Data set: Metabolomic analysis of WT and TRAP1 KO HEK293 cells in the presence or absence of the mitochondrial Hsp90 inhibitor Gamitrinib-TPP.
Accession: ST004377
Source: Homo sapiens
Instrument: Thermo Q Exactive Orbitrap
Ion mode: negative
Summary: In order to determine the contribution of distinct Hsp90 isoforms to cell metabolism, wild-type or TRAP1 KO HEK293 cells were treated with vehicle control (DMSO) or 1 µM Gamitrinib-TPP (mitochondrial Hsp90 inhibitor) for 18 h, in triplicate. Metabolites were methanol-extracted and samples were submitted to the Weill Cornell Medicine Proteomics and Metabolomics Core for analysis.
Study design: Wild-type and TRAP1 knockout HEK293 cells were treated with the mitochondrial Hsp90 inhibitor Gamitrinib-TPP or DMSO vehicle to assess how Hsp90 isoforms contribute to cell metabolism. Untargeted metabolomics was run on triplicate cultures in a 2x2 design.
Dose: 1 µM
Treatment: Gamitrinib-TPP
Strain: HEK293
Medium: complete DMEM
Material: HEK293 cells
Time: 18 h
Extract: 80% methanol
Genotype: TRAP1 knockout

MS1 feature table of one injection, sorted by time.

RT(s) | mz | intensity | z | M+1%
678 | 297.973 | 6.5e4 | - | -
678 | 388.014 | 5.3e4 | - | -
678 | 141.011 | 4.0e4 | - | -
678 | 233.979 | 2.9e4 | - | -
679 | 194.906 | 3.1e5 | - | -
679 | 235.954 | 2.2e5 | - | -
679 | 299.038 | 1.6e5 | - | -
679 | 410.042 | 1.6e5 | - | -
679 | 249.055 | 1.6e5 | - | -
679 | 386.017 | 1.5e5 | - | -
679 | 269.942 | 7.1e4 | - | -
679 | 217.072 | 6.2e4 | - | -
679 | 181.010 | 4.7e4 | - | -
679 | 195.906 | 4.6e4 | - | -
679 | 197.097 | 4.3e4 | - | -
679 | 197.056 | 4.1e4 | - | -
679 | 163.040 | 4.0e4 | - | -
679 | 336.899 | 3.9e4 | - | -
679 | 426.036 | 3.5e4 | - | -
679 | 292.016 | 3.4e4 | - | -
679 | 115.007 | 3.0e4 | - | -
679 | 162.031 | 2.5e4 | - | -
680 | 346.056 | 1.4e5 | - | -
680 | 377.002 | 1.2e5 | - | -
680 | 170.997 | 1.2e5 | - | -
680 | 350.040 | 1.1e5 | - | -
680 | 299.025 | 1.0e5 | - | -
680 | 679.115 | 7.5e4 | - | -
680 | 395.013 | 6.7e4 | - | -
680 | 116.929 | 6.2e4 | - | -
680 | 88.988 | 6.1e4 | - | -
680 | 114.936 | 4.6e4 | - | -
680 | 151.061 | 4.5e4 | - | -
680 | 206.075 | 4.0e4 | - | -
680 | 171.041 | 3.6e4 | - | -
680 | 142.996 | 3.6e4 | - | -
680 | 165.031 | 3.3e4 | - | -
680 | 309.109 | 2.7e4 | - | -
680 | 189.041 | 2.5e4 | - | -
680 | 219.051 | 2.5e4 | - | -
681 | 241.012 | 1.5e5 | - | -
681 | 78.959 | 5.7e4 | - | -
681 | 131.986 | 4.5e4 | - | -
681 | 155.035 | 4.4e4 | - | -
681 | 176.039 | 4.4e4 | - | -
681 | 185.082 | 4.2e4 | - | -
681 | 178.973 | 4.1e4 | - | -
681 | 221.067 | 4.0e4 | - | -
681 | 299.074 | 3.5e4 | - | -
681 | 256.992 | 3.5e4 | - | -
681 | 254.961 | 3.3e4 | - | -
681 | 167.046 | 3.1e4 | - | -
681 | 205.035 | 2.8e4 | - | -
683 | 344.032 | 1.6e5 | - | -
683 | 309.084 | 9.9e4 | - | -
683 | 82.041 | 6.8e4 | - | -
683 | 174.992 | 5.5e4 | - | -
683 | 404.054 | 4.8e4 | - | -
683 | 155.010 | 3.5e4 | - | -
683 | 97.030 | 3.4e4 | - | -
683 | 432.044 | 3.4e4 | - | -
683 | 144.981 | 3.3e4 | - | -
684 | 136.991 | 2.1e5 | - | -
684 | 511.125 | 1.8e5 | 1 | 19
684 | 657.131 | 1.5e5 | 1 | 29
684 | 270.102 | 1.3e5 | - | -
684 | 410.062 | 9.0e4 | - | -
684 | 341.109 | 7.5e4 | - | -
684 | 323.109 | 5.0e4 | - | -
684 | 964.232 | 4.9e4 | - | -
684 | 287.101 | 4.6e4 | - | -
684 | 131.091 | 4.1e4 | - | -
684 | 547.101 | 3.8e4 | - | -
684 | 548.096 | 3.5e4 | - | -
684 | 210.088 | 2.7e4 | - | -
685 | 403.059 | 1.0e5 | - | -
685 | 490.146 | 1.0e5 | - | -
685 | 324.084 | 9.1e4 | - | -
685 | 425.146 | 7.8e4 | - | -
685 | 651.121 | 6.2e4 | - | -
685 | 840.208 | 6.2e4 | - | -
685 | 819.225 | 6.0e4 | - | -
685 | 119.025 | 5.8e4 | - | -
685 | 91.030 | 4.7e4 | - | -
685 | 942.248 | 4.1e4 | - | -
685 | 123.902 | 3.8e4 | - | -
685 | 145.026 | 3.7e4 | - | -
685 | 694.199 | 3.2e4 | - | -
685 | 388.067 | 3.0e4 | - | -
686 | 76.521 | 2.4e5 | - | -
686 | 124.040 | 1.9e5 | - | -
686 | 338.066 | 1.5e5 | - | -
686 | 157.026 | 8.2e4 | - | -
686 | 257.176 | 7.3e4 | - | -
686 | 320.056 | 7.2e4 | - | -
686 | 106.041 | 7.2e4 | - | -
686 | 143.021 | 6.0e4 | - | -
686 | 242.067 | 5.8e4 | - | -
686 | 122.985 | 5.6e4 | - | -
686 | 202.026 | 4.2e4 | - | -
